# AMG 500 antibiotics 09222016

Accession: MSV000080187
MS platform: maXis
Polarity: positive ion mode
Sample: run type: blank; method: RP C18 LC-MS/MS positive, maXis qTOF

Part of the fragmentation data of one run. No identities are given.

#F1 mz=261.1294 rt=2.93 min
[
261.132 100
256.166 15
204.955 11
165.071 11
259.113 10
184.956 9
249.092 9
257.097 6
220.861 6
]

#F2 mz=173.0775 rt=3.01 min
[
149.939 100
173.075 96
153.959 22
167.950 22
131.973 19
125.963 16
168.022 15
117.069 14
131.933 14
150.010 9
]

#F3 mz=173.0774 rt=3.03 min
[
173.081 100
149.938 38
150.013 19
114.972 11
150.959 10
148.980 10
136.058 9
146.998 8
157.063 8
87.042 7
]

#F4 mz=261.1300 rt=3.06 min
[
261.129 100
171.992 12
255.108 10
236.890 8
143.875 7
226.897 6
191.985 5
194.982 5
258.067 3
]

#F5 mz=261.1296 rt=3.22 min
[
261.128 100
218.934 12
259.118 11
236.882 10
214.221 8
208.885 7
255.292 4
259.270 3
]

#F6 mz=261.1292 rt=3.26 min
[
261.128 100
121.066 16
255.036 12
230.854 11
91.052 10
259.111 8
258.829 7
]

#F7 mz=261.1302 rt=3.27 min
[
261.128 100
149.035 14
193.918 11
221.882 10
220.911 9
259.164 9
218.890 7
97.098 5
]

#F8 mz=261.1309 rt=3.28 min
[
261.131 100
234.826 15
88.063 12
199.994 6
207.046 4
217.009 4
]

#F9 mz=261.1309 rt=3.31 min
[
261.131 100
259.108 12
114.059 8
174.987 8
255.949 8
249.898 6
250.885 6
148.981 5
225.883 3
]

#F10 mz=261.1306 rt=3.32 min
[
261.132 100
184.005 12
256.884 11
259.109 10
210.922 9
257.062 7
139.148 3
]

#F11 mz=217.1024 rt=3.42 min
[
217.103 100
151.938 10
88.047 8
215.091 8
192.914 4
145.097 3
]

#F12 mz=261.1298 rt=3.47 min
[
261.129 100
98.982 11
178.893 10
196.916 9
137.966 7
]

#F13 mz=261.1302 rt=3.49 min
[
254.946 100
135.046 95
172.947 63
135.963 56
84.958 35
]

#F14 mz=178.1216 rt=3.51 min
[
178.120 100
112.972 17
137.083 16
150.012 14
153.972 12
91.046 11
119.951 11
155.973 9
95.047 7
124.081 4
]

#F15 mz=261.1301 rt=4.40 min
[
261.129 100
236.864 6
181.178 6
241.873 5
259.115 5
]

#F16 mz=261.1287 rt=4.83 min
[
261.127 100
101.057 11
219.004 10
259.120 9
202.861 8
233.898 5
]

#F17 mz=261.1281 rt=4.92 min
[
261.127 100
125.028 14
198.226 11
239.202 11
259.285 8
]

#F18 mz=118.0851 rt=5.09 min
[
118.085 100
76.934 17
]

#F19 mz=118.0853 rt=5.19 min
[
118.085 100
117.100 14
]

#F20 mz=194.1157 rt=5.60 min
[
194.116 100
194.161 7
]

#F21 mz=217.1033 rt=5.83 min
[
217.102 100
90.981 14
]

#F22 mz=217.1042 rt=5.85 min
[
217.105 100
151.978 11
122.031 10
]

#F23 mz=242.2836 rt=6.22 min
[
242.284 100
99.115 12
]

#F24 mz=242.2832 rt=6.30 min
[
242.281 100
85.102 12
186.948 6
164.027 4
]

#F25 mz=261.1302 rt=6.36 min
[
261.132 100
127.072 15
226.896 12
259.278 9
]

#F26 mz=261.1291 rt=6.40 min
[
261.130 100
214.912 10
]

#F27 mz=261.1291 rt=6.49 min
[
261.129 100
154.071 16
98.106 12
220.054 9
131.973 8
]

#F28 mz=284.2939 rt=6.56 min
[
284.292 100
89.060 22
130.123 12
88.076 10
172.167 10
86.059 9
102.092 9
100.071 8
]

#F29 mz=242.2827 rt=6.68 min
[
242.284 100
85.101 11
]

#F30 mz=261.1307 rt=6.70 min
[
261.130 100
260.118 19
260.149 11
]

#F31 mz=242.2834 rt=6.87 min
[
242.280 100
75.831 21
104.957 15
213.080 9
]

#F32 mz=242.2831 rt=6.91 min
[
242.282 100
85.103 16
163.145 3
]

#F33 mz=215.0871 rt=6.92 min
[
215.087 100
144.985 12
88.076 11
]

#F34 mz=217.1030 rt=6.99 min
[
217.104 100
107.085 17
215.090 8
171.994 5
]

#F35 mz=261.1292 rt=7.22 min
[
203.069 100
133.988 71
157.086 68
]

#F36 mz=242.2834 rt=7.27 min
[
242.287 100
97.101 4
]

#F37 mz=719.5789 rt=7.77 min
[
719.580 100
309.279 8
437.328 2
244.026 2
441.352 2
184.074 2
440.292 2
208.984 2
296.298 2
367.103 1
]

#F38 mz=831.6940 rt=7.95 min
[
283.263 100
311.294 98
312.298 20
284.266 19
264.270 2
313.300 2
285.267 2
810.682 1
327.288 1
648.635 1
]

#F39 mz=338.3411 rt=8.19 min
[
338.338 100
321.311 39
303.297 30
221.224 16
319.309 14
111.119 12
121.103 11
251.232 11
198.181 10
128.044 10
]

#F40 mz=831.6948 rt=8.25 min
[
283.263 100
311.294 90
312.300 18
284.265 16
117.089 4
313.297 3
175.131 3
829.697 2
95.085 2
549.248 1
]

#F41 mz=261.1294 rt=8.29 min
[
261.127 100
256.314 10
186.096 8
203.120 8
]

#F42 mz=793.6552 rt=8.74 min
[
793.654 100
311.292 14
283.261 13
284.266 12
312.298 11
285.267 4
313.303 2
509.387 1
791.574 1
119.083 1
]

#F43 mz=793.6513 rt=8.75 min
[
793.654 100
312.298 10
284.264 7
311.293 7
283.262 6
313.301 4
285.265 2
314.304 1
286.271 1
509.385 1
]

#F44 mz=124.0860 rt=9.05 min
[
124.085 100
123.092 18
]

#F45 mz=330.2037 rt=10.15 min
[
207.124 100
124.085 36
208.122 29
165.113 26
207.099 13
83.058 11
308.890 8
230.139 8
284.123 8
164.059 7
]

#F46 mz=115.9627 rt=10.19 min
[
115.962 100
74.936 89
92.947 79
102.940 20
110.956 17
76.934 8
104.951 7
97.011 4
75.946 4
]

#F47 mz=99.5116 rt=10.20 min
[
97.009 100
88.003 14
87.003 8
78.998 7
96.010 6
76.932 6
96.874 6
97.997 5
97.069 3
92.947 3
]

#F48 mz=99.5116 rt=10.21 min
[
97.008 100
88.003 35
87.003 21
96.010 13
98.007 12
88.022 6
97.088 5
]

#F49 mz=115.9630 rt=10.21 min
[
115.963 100
74.937 61
92.947 55
110.959 14
102.943 11
91.999 2
104.937 2
100.995 2
94.948 2
104.952 2
]

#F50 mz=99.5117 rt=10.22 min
[
97.009 100
88.004 31
87.003 21
98.006 12
96.009 11
90.946 9
78.999 8
89.007 5
76.931 4
97.112 4
]

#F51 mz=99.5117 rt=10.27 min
[
96.008 100
87.003 89
97.009 50
88.005 11
90.947 5
98.006 5
97.107 3
77.998 3
89.000 2
78.997 2
]

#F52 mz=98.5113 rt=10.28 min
[
96.009 100
87.004 65
97.008 28
95.010 18
88.004 10
88.020 7
90.945 6
86.004 5
95.123 4
77.001 3
]

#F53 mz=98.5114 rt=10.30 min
[
96.008 100
87.003 63
95.010 19
86.008 13
90.944 6
97.010 6
79.021 5
88.021 3
88.950 3
85.877 2
]

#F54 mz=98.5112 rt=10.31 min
[
96.008 100
87.003 80
95.010 19
86.006 17
90.945 14
86.952 7
96.111 6
97.007 5
87.124 3
96.070 3
]

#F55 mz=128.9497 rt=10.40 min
[
114.971 100
128.948 95
124.968 22
99.948 12
116.966 11
]

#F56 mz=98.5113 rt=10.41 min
[
96.008 100
87.003 90
95.010 28
86.004 22
77.998 9
88.006 7
95.027 6
78.961 5
95.931 4
96.053 3
]

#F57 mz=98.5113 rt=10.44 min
[
96.008 100
87.004 71
97.006 10
86.005 6
90.944 6
87.035 6
95.103 6
95.008 5
77.998 3
]

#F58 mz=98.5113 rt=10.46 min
[
96.008 100
87.003 91
86.005 28
95.010 9
78.002 7
90.947 5
]

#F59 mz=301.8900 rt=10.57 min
[
226.893 100
224.896 67
280.866 61
180.887 34
163.884 28
298.874 24
253.883 18
269.908 17
213.883 15
241.188 15
]

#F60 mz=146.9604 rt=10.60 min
[
146.960 100
128.950 77
135.945 23
119.953 16
105.933 11
124.012 10
130.972 10
121.963 9
122.019 8
114.969 7
]

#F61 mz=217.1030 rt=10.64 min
[
217.104 100
129.978 32
175.977 22
97.972 19
211.905 17
81.068 14
125.956 14
92.902 11
131.950 11
158.083 11
]

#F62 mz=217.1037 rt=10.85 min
[
217.106 100
144.981 24
147.944 17
143.952 15
198.896 14
88.954 13
147.982 13
131.948 12
176.963 12
190.985 11
]

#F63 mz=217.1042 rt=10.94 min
[
217.104 100
205.937 12
151.939 11
131.974 11
128.950 10
173.916 10
81.068 9
133.926 9
185.904 9
157.928 9
]

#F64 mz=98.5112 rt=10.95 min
[
96.008 100
87.003 89
86.005 12
90.947 12
78.001 9
95.010 7
86.076 6
96.124 5
96.918 4
]

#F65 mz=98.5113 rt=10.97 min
[
96.008 100
87.003 64
90.946 12
95.009 7
]

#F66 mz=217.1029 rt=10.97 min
[
217.103 100
160.969 11
147.974 11
155.959 9
118.943 9
176.983 9
146.933 4
]

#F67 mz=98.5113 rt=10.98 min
[
96.009 100
87.005 94
86.007 17
95.009 13
90.006 8
87.113 4
]

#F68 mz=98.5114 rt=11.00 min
[
87.003 100
96.008 85
95.016 8
78.000 7
97.009 7
94.011 6
86.005 5
74.951 4
90.945 3
95.088 2
]

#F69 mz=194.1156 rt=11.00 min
[
135.044 100
125.961 29
170.972 17
141.993 15
140.949 14
176.958 14
188.902 14
142.964 13
136.953 13
151.939 13
]

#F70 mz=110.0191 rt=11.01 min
[
87.004 100
96.009 94
90.945 25
98.014 24
86.005 20
110.020 14
77.001 13
99.013 10
104.018 10
105.013 5
]

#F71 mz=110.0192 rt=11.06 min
[
87.004 100
96.010 69
86.007 33
105.017 18
99.013 12
95.012 10
99.946 8
87.112 7
104.017 7
97.010 6
]

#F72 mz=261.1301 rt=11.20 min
[
261.129 100
170.938 15
133.081 13
109.877 12
192.977 11
236.883 10
146.006 9
255.087 9
221.914 9
226.890 9
]

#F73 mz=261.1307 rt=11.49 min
[
261.130 100
205.889 15
84.042 13
250.907 12
79.054 11
258.831 11
253.755 10
249.910 9
226.889 8
212.101 6
]

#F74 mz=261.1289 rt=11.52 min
[
261.129 100
172.037 12
237.946 8
]

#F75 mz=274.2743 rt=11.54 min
[
274.276 100
137.138 14
115.053 14
124.107 11
255.226 10
]

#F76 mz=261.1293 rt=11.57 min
[
261.131 100
169.034 11
258.174 8
259.252 7
197.107 6
]

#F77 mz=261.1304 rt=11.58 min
[
261.129 100
129.052 15
232.897 13
205.888 11
]

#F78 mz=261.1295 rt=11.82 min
[
261.127 100
259.256 10
234.074 9
241.268 9
251.908 7
131.059 6
231.243 5
]

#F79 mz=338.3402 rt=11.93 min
[
338.338 100
321.310 40
125.093 32
95.083 27
303.307 27
111.120 21
297.304 20
240.236 19
114.092 16
179.996 16
]

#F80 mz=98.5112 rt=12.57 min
[
87.004 100
96.008 75
95.010 22
95.980 5
]

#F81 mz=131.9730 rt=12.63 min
[
131.973 100
113.960 46
86.978 25
126.973 16
85.008 12
125.959 12
108.916 12
116.973 11
]

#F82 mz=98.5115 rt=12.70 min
[
96.008 100
87.003 88
86.006 21
97.010 14
95.012 13
77.998 10
90.948 6
87.094 6
88.005 5
87.069 4
]

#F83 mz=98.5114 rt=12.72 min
[
96.008 100
87.004 70
97.010 29
88.003 10
95.011 9
86.007 7
77.000 3
89.000 2
90.946 2
96.881 2
]

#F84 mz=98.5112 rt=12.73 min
[
96.008 100
87.003 68
97.008 45
88.003 17
95.010 16
86.005 9
95.986 5
82.000 4
87.110 4
84.947 3
]

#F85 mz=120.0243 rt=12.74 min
[
106.015 100
97.014 70
96.940 68
113.961 40
85.006 37
109.941 37
86.944 29
105.012 28
77.931 23
]

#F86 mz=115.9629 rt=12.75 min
[
115.963 100
92.946 49
74.936 39
110.962 9
90.947 5
91.945 5
109.958 2
75.932 2
112.962 2
91.962 2
]

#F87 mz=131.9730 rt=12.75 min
[
106.018 100
131.974 96
120.027 68
127.972 68
120.961 57
116.979 56
125.961 44
97.008 43
90.905 33
122.962 30
]

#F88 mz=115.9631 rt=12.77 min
[
115.962 100
92.947 63
74.937 62
110.957 17
109.956 6
91.944 5
101.003 5
90.944 4
94.941 4
102.943 3
]

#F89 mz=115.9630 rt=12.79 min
[
115.963 100
92.948 79
74.936 53
110.957 16
91.949 7
91.965 6
101.938 4
102.943 4
93.027 2
]
